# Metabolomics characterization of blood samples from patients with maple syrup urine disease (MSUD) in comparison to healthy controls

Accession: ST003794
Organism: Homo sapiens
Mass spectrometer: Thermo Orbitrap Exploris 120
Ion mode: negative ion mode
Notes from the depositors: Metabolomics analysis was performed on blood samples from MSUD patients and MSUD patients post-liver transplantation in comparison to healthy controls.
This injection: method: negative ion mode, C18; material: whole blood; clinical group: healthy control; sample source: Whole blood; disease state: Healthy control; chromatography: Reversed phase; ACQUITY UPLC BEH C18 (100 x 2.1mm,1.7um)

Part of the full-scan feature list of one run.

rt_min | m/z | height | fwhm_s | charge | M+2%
3.44 | 753.5642 | 1.8e5 | 12 | - | -
3.44 | 607.4218 | 1.5e5 | 6 | 1 | -
3.44 | 702.6044 | 1.2e5 | 10 | - | -
3.44 | 889.5790 | 9.0e4 | 5 | - | -
3.44 | 236.9770 | 6.0e4 | 22 | - | -
3.44 | 675.5205 | 4.7e5 | 9 | 1 | 11
3.44 | 293.1395 | 6.2e4 | 40 | - | -
3.45 | 737.5361 | 1.5e5 | 17 | - | -
3.45 | 678.4952 | 1.0e5 | 9 | - | -
3.45 | 255.2241 | 6.4e4 | 12 | - | -
3.45 | 445.3690 | 5.5e4 | 3 | - | -
3.45 | 802.5245 | 2.1e5 | 11 | 1 | -
3.45 | 365.2673 | 1.1e5 | 14 | - | -
3.45 | 676.5886 | 9.7e4 | 12 | 1 | -
3.45 | 662.5084 | 6.5e4 | 10 | - | -
3.45 | 479.3743 | 5.5e4 | 4 | - | -
3.45 | 705.5789 | 5.5e4 | 8 | - | -
3.46 | 858.5867 | 3.2e5 | 11 | 1 | -
3.46 | 114.9363 | 1.1e5 | 32 | - | -
3.47 | 661.5053 | 1.1e5 | 9 | - | -
3.47 | 718.5307 | 5.8e4 | 8 | - | -
3.47 | 425.3638 | 3.0e5 | 5 | 1 | -
3.47 | 90.2833 | 1.4e5 | 8 | - | -
3.48 | 868.6074 | 6.1e5 | 12 | 1 | -
3.48 | 776.5607 | 2.2e5 | 13 | - | -
3.48 | 830.6275 | 1.1e5 | 9 | 1 | -
3.48 | 121.0295 | 9.3e4 | 43 | - | -
3.48 | 855.5950 | 8.8e4 | 11 | - | -
3.48 | 859.5587 | 8.6e4 | 3 | - | -
3.48 | 90.3948 | 5.8e4 | 8 | - | -
3.48 | 287.9943 | 3.9e5 | 83 | - | -
3.48 | 834.5282 | 1.8e5 | 10 | - | -
3.48 | 679.4981 | 5.5e4 | 12 | - | -
3.49 | 859.6541 | 5.9e4 | 9 | - | -
3.49 | 721.3989 | 1.2e5 | 5 | - | -
3.49 | 913.5806 | 7.9e4 | 8 | 1 | -
3.49 | 885.6700 | 6.2e4 | 9 | - | -
3.50 | 726.5448 | 3.9e5 | 16 | 1 | -
3.50 | 824.5085 | 2.3e5 | 5 | 1 | -
3.50 | 137.0357 | 1.5e5 | 25 | - | -
3.50 | 283.2544 | 8.1e4 | 8 | - | -
3.50 | 806.4984 | 1.1e5 | 5 | 1 | -
3.50 | 832.5143 | 1.5e5 | 5 | - | -
3.50 | 337.2362 | 1.3e5 | 29 | - | -
3.51 | 804.5761 | 3.5e5 | 8 | - | -
3.51 | 800.5811 | 3.5e5 | 7 | 1 | -
3.51 | 786.5078 | 1.5e5 | 6 | 1 | -
3.51 | 720.8973 | 1.1e5 | 5 | 1 | -
3.51 | 408.2788 | 6.1e4 | 10 | - | -
3.52 | 273.9787 | 8.7e4 | 11 | - | -
3.52 | 822.5658 | 6.1e4 | 8 | - | -
3.52 | 883.6551 | 5.7e4 | 5 | - | -
3.52 | 116.9345 | 5.5e4 | 13 | - | -
3.53 | 716.5237 | 2.4e5 | 12 | - | -
3.53 | 835.5303 | 9.4e4 | 11 | - | -
3.53 | 786.5639 | 8.6e4 | 7 | - | -
3.53 | 873.7055 | 8.4e4 | 15 | - | -
3.53 | 805.5799 | 1.7e5 | 7 | 1 | -
3.53 | 255.2418 | 5.4e4 | 3 | - | -
3.54 | 805.6161 | 1.9e5 | 9 | 1 | -
3.54 | 730.5374 | 1.1e5 | 9 | - | -
3.54 | 762.5445 | 8.3e4 | 9 | - | -
3.54 | 755.4844 | 5.6e4 | 8 | - | -
3.54 | 831.5356 | 5.4e4 | 9 | - | -
3.54 | 792.5553 | 7.7e5 | 7 | 1 | -
3.54 | 706.6359 | 3.0e5 | 11 | 1 | -
3.54 | 701.5088 | 6.5e4 | 4 | - | -
3.54 | 787.5696 | 5.8e4 | 7 | - | -
3.54 | 223.0199 | 9.2e4 | 17 | - | -
3.54 | 647.4660 | 8.9e4 | 5 | - | -
3.54 | 142.9752 | 8.2e4 | 15 | - | -
3.54 | 561.4892 | 6.5e4 | 9 | - | -
3.55 | 804.6124 | 4.2e5 | 7 | - | -
3.55 | 391.3583 | 1.0e5 | 5 | - | -
3.55 | 710.6137 | 1.0e5 | 8 | - | -
3.55 | 728.5535 | 6.0e4 | 5 | - | -
3.55 | 508.3497 | 6.4e4 | 13 | - | -
3.56 | 724.5296 | 7.1e5 | 6 | 1 | -
3.56 | 692.6202 | 1.5e5 | 8 | 1 | -
3.56 | 778.5617 | 1.5e5 | 7 | 1 | 32
3.56 | 790.5960 | 7.8e4 | 8 | 1 | -
3.56 | 85.1715 | 1.5e5 | 5 | - | -
3.56 | 811.5688 | 1.3e5 | 13 | - | -
3.56 | 597.5297 | 8.5e4 | 8 | - | -
3.56 | 796.5497 | 8.3e4 | 5 | 1 | -
3.56 | 329.2698 | 6.1e4 | 5 | - | -
3.56 | 85.2830 | 5.7e4 | 5 | - | -
3.56 | 650.5731 | 5.6e4 | 8 | - | -
3.57 | 736.5287 | 1.8e5 | 4 | - | -
3.57 | 743.5430 | 6.0e4 | 9 | - | -
3.57 | 112.9856 | 2.1e5 | 24 | - | -
3.57 | 704.6202 | 8.3e4 | 13 | - | -
3.57 | 849.5461 | 7.0e4 | 6 | - | -
3.58 | 830.5925 | 3.6e5 | 5 | 1 | -
3.58 | 822.6141 | 7.8e4 | 12 | - | -
3.58 | 829.5354 | 6.9e4 | 5 | - | -
3.58 | 627.5318 | 6.7e4 | 6 | - | -
3.58 | 845.6102 | 6.6e4 | 11 | - | -
3.58 | 806.5323 | 5.9e4 | 8 | - | -
3.59 | 699.4973 | 4.7e5 | 7 | 1 | -
3.59 | 698.5132 | 2.2e5 | 5 | 1 | -
3.59 | 596.5262 | 2.1e5 | 7 | - | -
3.59 | 709.6105 | 1.8e5 | 9 | - | -
3.59 | 848.5423 | 1.5e5 | 6 | - | -
3.59 | 582.5104 | 8.7e4 | 9 | - | -
3.59 | 778.5966 | 8.2e4 | 5 | - | -
3.59 | 624.5576 | 8.1e4 | 6 | - | -
3.59 | 435.3148 | 6.1e4 | 12 | - | -
3.59 | 883.5342 | 3.9e5 | 4 | 1 | 19
3.59 | 668.4568 | 7.0e4 | 5 | - | -
3.59 | 683.1012 | 6.5e4 | 34 | - | -
3.59 | 345.2822 | 6.1e4 | 16 | - | -
3.59 | 341.1089 | 5.5e4 | 19 | - | -
3.60 | 857.5186 | 6.2e5 | 3 | 1 | 19
3.60 | 174.0020 | 1.5e5 | 5 | - | -
3.61 | 864.5760 | 2.0e5 | 4 | 1 | 17
3.61 | 860.5432 | 1.0e5 | 5 | 1 | -
3.61 | 185.1183 | 5.5e4 | 14 | - | -
3.61 | 181.0718 | 5.4e4 | 14 | - | -
3.61 | 599.5007 | 1.7e5 | 7 | - | -
3.61 | 143.9914 | 1.3e5 | 12 | - | -
3.61 | 439.3794 | 6.2e4 | 4 | - | -
3.61 | 171.0279 | 5.7e4 | 16 | - | -
3.62 | 361.2575 | 8.3e4 | 3 | - | -
3.62 | 707.5946 | 5.7e4 | 9 | - | -
3.62 | 115.0208 | 2.3e5 | 5 | - | -
3.62 | 161.0627 | 1.7e5 | 7 | - | -
3.62 | 389.2897 | 1.3e5 | 7 | - | -
3.62 | 123.9021 | 9.0e4 | 11 | - | -
3.62 | 719.5290 | 8.5e4 | 14 | - | -
3.62 | 353.3426 | 7.0e4 | 4 | - | -
3.62 | 116.9209 | 6.7e4 | 21 | - | -
3.62 | 388.2926 | 5.4e4 | 3 | - | -
3.63 | 133.0314 | 3.2e5 | 4 | - | -
3.63 | 177.0383 | 1.1e5 | 4 | - | -
3.63 | 204.0176 | 8.1e4 | 3 | - | -
3.63 | 132.0350 | 8.1e4 | 3 | - | -
3.63 | 114.9493 | 6.6e4 | 5 | - | -
3.63 | 176.0420 | 6.1e4 | 4 | - | -
3.63 | 205.0140 | 1.3e5 | 2 | - | -
3.63 | 178.0184 | 7.0e4 | 4 | - | -
3.63 | 165.0383 | 2.0e5 | 2 | - | -
3.63 | 151.0227 | 1.6e5 | 4 | - | -
3.63 | 114.0244 | 6.8e4 | 4 | - | -
3.63 | 162.9337 | 6.7e4 | 1 | - | -
3.63 | 215.9218 | 5.7e4 | 3 | - | -
3.63 | 158.0122 | 5.3e4 | 3 | - | -
3.63 | 162.9398 | 5.3e4 | 5 | - | -
3.64 | 202.0384 | 8.3e5 | 4 | 1 | 5
3.64 | 174.9512 | 4.5e5 | 11 | - | -
3.64 | 161.9136 | 2.3e5 | 4 | - | -
3.64 | 118.0365 | 2.1e5 | 5 | - | -
3.64 | 247.0417 | 2.0e5 | 3 | - | -
3.64 | 246.0453 | 2.0e5 | 3 | - | -
3.64 | 173.9548 | 1.1e5 | 9 | - | -
3.64 | 216.0540 | 1.1e5 | 4 | - | -
3.64 | 150.0263 | 8.1e4 | 2 | - | -
3.64 | 164.0419 | 9.1e4 | 2 | - | -
3.64 | 156.9447 | 8.0e4 | 5 | - | -
3.64 | 245.0489 | 7.4e4 | 3 | - | -
3.64 | 191.0344 | 7.1e4 | 2 | - | -
3.64 | 147.9465 | 6.1e4 | 8 | - | -
3.65 | 306.0452 | 5.5e5 | 3 | - | -
3.65 | 216.0384 | 4.3e5 | 4 | - | -
3.65 | 191.0711 | 2.5e5 | 4 | - | -
3.65 | 203.9461 | 2.1e5 | 22 | - | -
3.65 | 190.0748 | 1.8e5 | 4 | - | -
3.65 | 142.9249 | 1.6e5 | 21 | - | -
3.65 | 320.0608 | 9.9e4 | 3 | - | -
3.65 | 193.0341 | 9.4e4 | 4 | - | -
3.65 | 189.0191 | 7.5e4 | 4 | - | -
3.65 | 319.0645 | 7.5e4 | 3 | - | -
3.65 | 107.0214 | 6.7e4 | 5 | - | -
3.65 | 215.0420 | 6.0e4 | 3 | - | -
3.65 | 321.0570 | 5.8e4 | 3 | - | -
3.65 | 260.0454 | 4.7e5 | 3 | - | -
3.65 | 119.0329 | 4.3e5 | 5 | - | -
3.65 | 103.0245 | 3.0e5 | 6 | - | -
3.65 | 177.0555 | 2.7e5 | 3 | - | -
3.65 | 195.0268 | 2.3e5 | 4 | - | -
3.65 | 194.0304 | 2.1e5 | 3 | - | -
3.65 | 201.0421 | 2.1e5 | 4 | - | -
3.65 | 176.0591 | 1.7e5 | 4 | - | -
3.65 | 205.0504 | 1.1e5 | 4 | - | -
3.65 | 192.0347 | 9.8e4 | 6 | - | -
3.65 | 274.0611 | 9.3e4 | 3 | - | -
3.65 | 244.9545 | 8.9e4 | 3 | - | -
3.65 | 220.0353 | 8.7e4 | 3 | - | -
3.65 | 114.9362 | 8.6e4 | 2 | - | -
3.65 | 121.0314 | 7.6e4 | 8 | - | -
3.65 | 162.9339 | 7.3e4 | 9 | - | -
3.65 | 160.9391 | 6.9e4 | 9 | - | -
3.65 | 243.9581 | 6.3e4 | 3 | - | -
3.65 | 152.9863 | 6.3e4 | 4 | - | -
3.65 | 288.0345 | 5.8e4 | 3 | - | -
3.65 | 175.9513 | 5.8e4 | 4 | - | -
3.66 | 159.9392 | 7.6e5 | 10 | - | -
3.66 | 232.0467 | 5.9e5 | 5 | - | -
3.66 | 204.9425 | 4.2e5 | 23 | - | -
3.66 | 305.0488 | 4.1e5 | 3 | - | -
3.66 | 276.0538 | 3.6e5 | 3 | - | -
3.66 | 307.0414 | 2.9e5 | 3 | - | -
3.66 | 277.0501 | 2.8e5 | 3 | - | -
3.66 | 275.0574 | 2.5e5 | 3 | - | -
3.66 | 304.0524 | 1.7e5 | 3 | - | -
3.66 | 264.0338 | 1.4e5 | 3 | 1 | -
3.66 | 179.0147 | 1.1e5 | 4 | - | -
3.66 | 193.0309 | 1.1e5 | 5 | - | -
3.66 | 259.0491 | 9.6e4 | 2 | - | -
3.66 | 265.0301 | 9.0e4 | 3 | - | -
3.66 | 158.0486 | 7.7e4 | 4 | - | -
3.66 | 364.8586 | 5.9e4 | 2 | - | -
3.66 | 209.0425 | 5.4e4 | 6 | - | -
3.66 | 220.0268 | 5.8e5 | 3 | 1 | 5
3.66 | 221.0232 | 4.5e5 | 3 | - | -
3.66 | 233.0430 | 4.3e5 | 6 | - | -
3.66 | 231.0504 | 3.2e5 | 6 | - | -
3.66 | 524.2996 | 2.6e5 | 4 | 1 | -
3.66 | 165.0383 | 2.1e5 | 4 | - | -
3.66 | 176.0199 | 1.5e5 | 5 | - | -
3.66 | 145.0293 | 1.4e5 | 11 | - | -
3.66 | 609.2476 | 1.1e5 | 2 | 2 | -
3.66 | 150.0235 | 9.7e4 | 7 | - | -
3.66 | 204.0540 | 8.2e4 | 3 | - | -
3.66 | 230.0541 | 8.2e4 | 5 | - | -
3.66 | 238.0374 | 7.2e4 | 3 | - | -
3.66 | 235.0387 | 6.5e4 | 5 | - | -
3.66 | 264.0424 | 5.8e4 | 2 | - | -
3.66 | 188.0228 | 5.8e4 | 4 | - | -
3.67 | 260.8736 | 3.4e5 | 3 | - | -
3.67 | 589.2851 | 1.9e5 | 4 | 2 | -
3.67 | 117.0194 | 1.8e5 | 5 | - | -
3.67 | 177.0163 | 1.6e5 | 4 | - | -
3.67 | 144.0329 | 1.0e5 | 3 | - | -
3.67 | 282.8556 | 7.2e4 | 3 | - | -
3.67 | 597.7843 | 6.9e4 | 3 | 2 | -
3.67 | 182.9969 | 6.6e4 | 4 | - | -
3.67 | 112.9373 | 6.2e4 | 2 | - | -
3.67 | 208.0460 | 6.2e4 | 7 | - | -
3.67 | 593.2880 | 6.0e4 | 4 | 2 | -
3.67 | 603.3008 | 5.5e4 | 4 | - | -
3.67 | 164.0420 | 9.4e4 | 4 | - | -
3.67 | 602.2932 | 8.4e4 | 2 | 2 | -
3.67 | 234.0424 | 8.3e4 | 5 | - | -
3.67 | 618.7985 | 7.4e4 | 3 | 2 | -
3.67 | 276.8475 | 6.7e4 | 2 | - | -
3.67 | 559.2927 | 6.6e4 | 4 | - | -
3.67 | 159.0449 | 6.1e4 | 2 | - | -
3.67 | 468.2390 | 6.0e4 | 4 | 2 | -
3.67 | 456.2390 | 5.6e4 | 4 | - | -
3.67 | 506.2469 | 5.5e4 | 3 | - | -
3.68 | 482.2547 | 4.2e5 | 4 | 2 | -
3.68 | 581.2877 | 4.1e5 | 4 | 2 | -
3.68 | 151.0199 | 1.3e5 | 8 | - | -
3.68 | 306.0766 | 1.2e5 | 4 | - | -
3.68 | 358.8410 | 1.2e5 | 2 | - | -
3.68 | 380.8231 | 1.0e5 | 2 | - | -
3.68 | 595.3031 | 7.8e4 | 4 | 2 | -
3.68 | 153.0155 | 7.7e4 | 5 | - | -
3.68 | 594.2956 | 7.7e4 | 4 | 2 | -
3.68 | 515.1748 | 6.5e4 | 4 | 1 | -
3.68 | 610.2461 | 6.1e4 | 4 | 2 | -
3.68 | 152.0192 | 5.4e4 | 6 | - | -
3.68 | 181.9377 | 8.0e4 | 4 | - | -
3.68 | 597.2825 | 7.5e4 | 4 | - | -
3.68 | 196.8854 | 6.3e4 | 4 | - | -
3.68 | 216.9094 | 2.2e5 | 2 | - | -
3.68 | 200.9451 | 1.6e5 | 4 | - | -
3.68 | 194.9275 | 1.4e5 | 2 | - | -
3.68 | 470.2547 | 7.5e4 | 4 | 2 | -
3.68 | 147.0299 | 6.9e4 | 5 | - | -
3.68 | 582.7967 | 6.6e4 | 4 | 2 | -
3.69 | 378.2415 | 3.0e5 | 5 | 1 | -
3.69 | 380.2572 | 1.4e5 | 4 | 1 | -
3.69 | 243.0874 | 7.0e4 | 2 | - | -
3.69 | 501.6655 | 5.4e4 | 3 | - | -
3.69 | 513.6653 | 5.4e4 | 3 | 2 | -
3.69 | 78.9189 | 7.0e5 | 6 | - | -
3.69 | 219.0104 | 3.8e5 | 5 | - | -
3.69 | 514.6732 | 1.3e5 | 4 | 1 | -
3.69 | 189.0403 | 7.3e4 | 3 | - | -
3.69 | 298.9222 | 5.5e4 | 4 | - | -
3.69 | 178.9632 | 5.4e4 | 3 | - | -
3.70 | 282.9483 | 1.2e5 | 5 | - | -
3.70 | 318.8582 | 8.3e4 | 3 | - | -
3.70 | 483.2598 | 6.5e4 | 4 | - | -
3.70 | 144.0329 | 6.2e4 | 2 | - | -
3.70 | 554.2277 | 5.9e4 | 3 | 2 | -
3.70 | 175.0206 | 7.5e5 | 6 | - | -
3.70 | 174.0242 | 7.2e5 | 6 | - | -
3.70 | 218.0141 | 3.6e5 | 5 | - | -
3.70 | 189.0362 | 2.9e5 | 5 | - | -
3.70 | 188.0399 | 2.7e5 | 6 | - | -
3.70 | 262.0210 | 9.8e4 | 5 | - | -
3.70 | 207.0468 | 8.6e4 | 5 | - | -
3.70 | 206.0504 | 7.9e4 | 5 | - | -
3.71 | 173.0279 | 2.7e5 | 6 | - | -
3.71 | 217.0177 | 1.4e5 | 5 | - | -
3.71 | 233.0261 | 1.0e5 | 5 | - | -
3.71 | 187.0436 | 9.9e4 | 5 | - | -
3.71 | 232.0297 | 9.9e4 | 5 | - | -
3.71 | 103.0037 | 9.8e4 | 7 | - | -
3.71 | 263.0174 | 8.9e4 | 5 | - | -
3.71 | 158.9254 | 5.4e4 | 3 | - | -
3.71 | 133.0142 | 6.1e4 | 6 | - | -
3.72 | 202.9984 | 7.3e5 | 2 | - | -
3.72 | 522.2379 | 7.9e4 | 4 | 2 | -
3.72 | 177.0020 | 7.3e4 | 6 | - | -
3.72 | 114.9363 | 6.7e4 | 5 | - | -
3.72 | 202.0020 | 5.0e5 | 5 | 1 | 13
3.72 | 88.9880 | 4.0e5 | 6 | - | -
3.72 | 246.0089 | 1.4e5 | 5 | - | -
3.73 | 204.9940 | 8.9e4 | 6 | - | -
3.73 | 144.0329 | 6.5e4 | 1 | - | -
3.73 | 247.0053 | 1.3e5 | 5 | - | -
3.73 | 217.0140 | 1.3e5 | 5 | - | -
3.73 | 216.0177 | 9.4e4 | 5 | - | -
3.74 | 201.0057 | 1.2e5 | 5 | - | -
3.74 | 99.0064 | 6.9e4 | 28 | - | -
3.74 | 202.9813 | 5.4e4 | 6 | - | -
3.76 | 217.9969 | 2.8e5 | 8 | - | -
3.76 | 233.0089 | 1.1e5 | 6 | - | -
3.76 | 263.0126 | 6.2e4 | 11 | - | -
3.76 | 345.0156 | 5.7e4 | 13 | - | -
3.76 | 162.0435 | 1.6e5 | 7 | - | -
3.76 | 387.0263 | 6.6e4 | 12 | - | -
3.76 | 144.0330 | 6.4e4 | 5 | - | -
3.77 | 218.9933 | 3.9e5 | 8 | - | -
3.77 | 200.8589 | 2.7e5 | 12 | - | -
3.77 | 131.0136 | 2.1e5 | 13 | - | -
3.77 | 130.0172 | 1.7e5 | 12 | - | -
3.77 | 217.0005 | 7.0e4 | 8 | - | -
3.77 | 246.9812 | 6.7e4 | 16 | - | -
3.77 | 305.0232 | 1.1e5 | 13 | - | -
3.77 | 96.9696 | 5.9e4 | 11 | - | -
3.77 | 232.0126 | 7.8e4 | 6 | - | -
3.78 | 163.0398 | 2.2e5 | 7 | - | -
3.78 | 230.8695 | 9.2e4 | 12 | - | -
3.78 | 201.8591 | 6.6e4 | 8 | - | -
3.78 | 149.0242 | 1.5e5 | 8 | - | -
3.79 | 143.9915 | 1.1e5 | 15 | - | -
3.80 | 116.9286 | 5.2e5 | 5 | - | -
3.81 | 113.0220 | 5.4e4 | 11 | - | -
3.81 | 148.0278 | 1.2e5 | 8 | - | -
3.81 | 78.9189 | 6.2e5 | 4 | - | -
3.83 | 80.9168 | 6.6e5 | 5 | - | -
3.86 | 116.9286 | 7.7e5 | 4 | - | -
3.86 | 158.9392 | 3.0e5 | 2 | - | -
3.86 | 206.9004 | 6.6e4 | 19 | 1 | -
3.87 | 156.8949 | 1.0e5 | 6 | - | -
3.88 | 80.9168 | 6.6e5 | 3 | - | -
3.88 | 127.0013 | 2.6e5 | 4 | - | -
3.90 | 216.8538 | 3.2e5 | 8 | - | -
3.91 | 130.9442 | 3.5e5 | 1 | - | -
3.92 | 80.9168 | 6.4e5 | 1 | - | -
3.93 | 156.8949 | 1.3e5 | 4 | - | -
3.94 | 100.9336 | 3.6e5 | 1 | - | -
3.94 | 80.9168 | 6.6e5 | 2 | - | -
3.95 | 78.9189 | 6.3e5 | 3 | - | -
3.95 | 216.8538 | 3.5e5 | 8 | - | -
3.95 | 130.9442 | 3.3e5 | 5 | - | -
3.96 | 134.8949 | 2.1e5 | 2 | - | -
3.97 | 156.8949 | 1.5e5 | 3 | - | -
3.98 | 160.0378 | 1.9e5 | 3 | - | -
3.99 | 80.9168 | 6.5e5 | 4 | - | -
3.99 | 162.8935 | 2.7e5 | 11 | - | -
3.99 | 127.0013 | 2.4e5 | 6 | - | -
3.99 | 166.9937 | 1.5e5 | 1 | - | -
4.00 | 160.8928 | 1.8e5 | 31 | - | -
4.01 | 78.9189 | 6.3e5 | 4 | - | -
4.02 | 130.9442 | 3.0e5 | 2 | - | -
4.03 | 161.8941 | 1.1e5 | 13 | - | -
4.03 | 135.0431 | 1.1e5 | 1 | - | -
4.03 | 166.9937 | 1.4e5 | 3 | - | -
4.04 | 78.9189 | 6.2e5 | 1 | - | -
4.04 | 100.9336 | 3.3e5 | 6 | - | -
4.04 | 162.8935 | 2.8e5 | 3 | - | -
4.04 | 93.0207 | 2.1e5 | 3 | - | -
4.04 | 164.8955 | 1.2e5 | 27 | - | -
4.04 | 159.9392 | 3.1e5 | 2 | - | -
4.04 | 127.0013 | 2.2e5 | 2 | - | -
4.04 | 204.9040 | 6.2e4 | 27 | - | -
4.04 | 240.8708 | 5.6e4 | 23 | - | -
4.05 | 130.9442 | 3.1e5 | 2 | - | -
4.05 | 156.8949 | 1.6e5 | 18 | - | -
4.05 | 66.0098 | 1.6e5 | 3 | - | -
4.05 | 78.9189 | 6.4e5 | 1 | - | -
4.05 | 216.8538 | 3.4e5 | 1 | - | -
4.06 | 93.0207 | 2.1e5 | 1 | - | -
4.07 | 159.8939 | 1.8e5 | 27 | - | -
4.07 | 158.8932 | 1.1e5 | 17 | - | -
4.07 | 216.8538 | 3.4e5 | 14 | - | -
4.08 | 80.9169 | 6.9e5 | 2 | - | -
4.08 | 117.9287 | 1.3e5 | 18 | - | -
4.09 | 78.9189 | 6.4e5 | 2 | - | -
4.09 | 162.8935 | 2.6e5 | 6 | - | -
4.09 | 130.9442 | 3.0e5 | 3 | - | -
4.09 | 127.0013 | 2.3e5 | 7 | - | -
4.09 | 161.0456 | 1.2e5 | 2 | - | -
4.10 | 166.9937 | 1.5e5 | 4 | 1 | -
